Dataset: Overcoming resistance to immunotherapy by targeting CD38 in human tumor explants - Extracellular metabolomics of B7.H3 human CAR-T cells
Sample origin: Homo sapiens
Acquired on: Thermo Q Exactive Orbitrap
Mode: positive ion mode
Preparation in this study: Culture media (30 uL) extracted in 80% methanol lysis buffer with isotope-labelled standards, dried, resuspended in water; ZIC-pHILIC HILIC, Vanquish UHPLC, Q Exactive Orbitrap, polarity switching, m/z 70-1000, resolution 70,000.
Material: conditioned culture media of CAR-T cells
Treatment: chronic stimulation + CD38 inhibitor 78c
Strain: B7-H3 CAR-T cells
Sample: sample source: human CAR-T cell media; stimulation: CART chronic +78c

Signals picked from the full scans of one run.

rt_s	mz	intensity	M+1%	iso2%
380	205.084	5.8e5	-	-
380	74.024	4.1e5	-	-
380	75.026	3.6e5	-	-
381	249.061	1.3e6	-	-
381	218.121	5.7e5	-	-
381	185.065	4.9e5	-	-
381	193.134	3.3e5	-	-
382	87.026	2.2e6	-	-
382	184.108	2.1e6	10	-
382	155.069	1.7e6	-	-
382	213.087	1.4e6	-	-
382	105.001	6.0e5	-	-
382	107.066	5.2e5	-	-
382	388.190	5.1e5	-	-
382	155.075	3.9e5	-	-
384	208.118	2.0e6	-	-
384	188.064	9.1e5	-	-
384	133.028	8.1e5	-	-
384	241.082	6.6e5	-	-
384	100.051	6.5e5	-	-
384	177.103	5.1e5	-	-
385	109.064	2.3e6	-	-
385	138.055	2.1e6	8	-
385	105.037	1.0e6	-	-
385	134.032	1.0e6	-	-
385	150.069	8.7e5	-	-
385	273.108	7.0e5	-	-
385	150.047	6.5e5	-	-
385	150.072	4.9e5	-	-
385	132.012	4.6e5	-	-
385	149.071	4.0e5	-	-
386	142.098	2.5e6	9	-
386	158.068	2.0e6	-	-
386	73.076	1.3e6	-	-
386	150.010	9.3e5	-	-
386	97.076	6.7e5	-	-
386	101.071	3.9e5	-	-
386	157.072	3.9e5	-	-
386	98.071	3.5e5	-	-
387	167.082	3.2e6	11	-
387	150.053	3.1e6	-	-
387	151.123	1.9e6	13	-
387	183.077	6.6e5	-	-
387	140.044	5.9e5	-	-
387	128.954	4.0e5	-	-
388	172.108	2.3e6	11	-
388	175.054	2.2e6	9	-
388	168.150	7.4e5	-	-
388	263.124	7.4e5	-	-
388	115.021	7.2e5	-	-
388	253.080	6.7e5	-	-
388	213.124	6.4e5	-	-
388	150.077	5.5e5	-	-
388	323.183	4.0e5	-	-
389	113.054	1.7e6	-	-
389	217.119	5.0e5	-	-
389	130.061	4.1e5	-	-
391	238.110	1.3e6	11	-
391	150.011	4.8e5	-	-
391	199.064	4.5e5	-	-
391	113.048	3.9e5	-	-
392	90.092	2.1e6	-	-
392	204.087	1.8e6	-	-
392	150.054	1.6e6	-	-
392	253.109	9.1e5	-	-
392	270.136	7.6e5	-	-
392	282.049	7.4e5	-	-
392	275.091	7.1e5	-	-
392	374.110	6.9e5	-	-
392	230.103	5.0e5	-	-
392	214.071	4.3e5	-	-
392	237.113	3.5e5	-	-
392	373.113	3.4e5	-	-
393	221.113	7.2e5	-	-
393	222.097	6.9e5	-	-
393	187.072	5.7e5	-	-
393	74.060	5.6e5	-	-
393	374.137	4.7e5	-	-
394	90.055	3.6e6	5	-
394	72.045	3.8e5	-	-
394	245.090	3.3e5	-	-
395	261.108	9.1e5	-	-
395	178.123	9.0e5	-	-
395	186.076	8.5e5	-	-
395	144.139	3.4e5	-	-
396	159.077	2.8e6	9	-
396	232.082	1.7e6	11	-
396	189.087	8.4e5	-	-
396	307.077	4.7e5	-	-
396	226.181	3.3e5	-	-
397	127.087	2.7e6	9	-
397	114.092	1.5e6	-	-
397	172.061	6.7e5	-	-
397	302.152	5.9e5	-	-
397	111.056	5.8e5	-	-
397	114.055	4.5e5	-	-
397	171.149	4.2e5	-	-
400	119.082	1.6e6	-	-
400	178.108	5.4e5	-	-
401	153.066	2.8e6	8	-
401	172.133	2.0e6	-	-
401	196.145	1.2e6	-	-
401	264.108	7.3e5	-	-
401	269.125	7.0e5	-	-
401	245.113	4.7e5	-	-
401	348.067	4.5e5	-	-
402	109.101	4.1e5	-	-
403	160.097	9.1e5	-	-
403	168.139	4.8e5	-	-
404	213.099	1.4e6	-	-
404	210.160	8.6e5	-	-
404	276.090	6.5e5	21	-
404	129.066	5.7e5	-	-
404	154.087	5.1e5	-	-
404	142.050	4.0e5	-	-
406	166.098	2.0e6	8	-
406	239.139	1.9e6	-	-
406	214.119	7.9e5	-	-
406	177.087	6.1e5	-	-
406	236.056	4.3e5	-	-
406	295.104	4.1e5	-	-
406	199.072	4.1e5	-	-
406	222.088	4.0e5	-	-
406	73.076	3.6e5	-	-
407	152.057	3.3e6	-	-
407	137.071	1.0e6	-	-
407	174.039	6.2e5	-	-
407	243.061	3.9e5	-	-
408	205.104	5.7e5	-	-
408	145.072	3.7e5	-	-
409	294.101	3.5e6	-	-
409	158.154	1.9e6	10	-
409	186.160	1.3e6	-	-
409	261.121	4.3e5	-	-
410	234.077	1.3e6	-	-
410	237.087	1.2e6	-	-
410	509.219	9.0e5	34	-
410	146.045	5.5e5	-	-
410	314.107	5.2e5	-	-
410	267.059	4.7e5	-	-
410	392.288	4.2e5	-	-
412	188.056	4.1e5	-	-
414	134.081	1.8e6	-	-
414	144.982	1.1e6	-	-
414	267.145	6.2e5	-	-
414	146.981	5.1e5	-	-
415	202.119	2.8e6	10	-
415	158.081	2.7e6	8	-
415	74.024	1.2e6	-	-
415	203.139	1.2e6	-	-
415	292.142	5.5e5	-	-
415	206.078	5.0e5	-	-
415	187.108	4.3e5	-	-
416	162.113	7.5e5	-	-
416	150.076	3.7e5	-	-
418	158.118	2.1e6	11	-
418	155.082	1.7e6	-	-
418	116.107	9.4e5	-	-
418	84.081	3.9e5	-	-
419	173.056	3.3e6	7	-
419	195.038	3.1e6	6	-
419	168.077	1.2e6	-	-
419	233.113	1.1e6	11	-
419	275.124	9.9e5	12	-
419	144.102	9.6e5	-	-
419	107.967	5.7e5	-	-
419	333.091	5.2e5	-	-
419	687.216	4.7e5	37	-
419	211.012	4.6e5	-	-
419	225.135	4.0e5	-	-
419	125.035	3.8e5	-	-
419	241.119	3.3e5	-	-
421	165.051	3.5e6	5	-
421	291.640	2.2e6	-	-
421	290.135	8.7e5	-	-
421	214.083	5.7e5	-	-
421	300.646	4.1e5	-	-
421	303.119	3.7e5	-	-
422	328.161	5.3e5	-	-
423	245.077	3.2e6	-	-
423	219.098	1.5e6	-	-
423	227.103	1.1e6	13	-
423	358.125	4.4e5	-	-
423	287.088	4.3e5	-	-
423	313.140	4.2e5	-	-
423	413.142	3.9e5	-	-
423	166.052	3.7e5	-	-
423	216.087	3.4e5	-	-
423	344.182	3.3e5	-	-
424	367.150	2.2e6	18	-
424	216.123	1.0e6	-	-
424	201.040	5.7e5	-	-
424	167.049	5.6e5	-	-
424	258.992	5.0e5	-	-
424	234.134	4.7e5	-	-
424	181.053	4.5e5	-	-
424	241.080	3.9e5	-	-
424	201.074	3.7e5	-	-
425	182.129	6.7e5	-	-
425	325.039	6.0e5	-	-
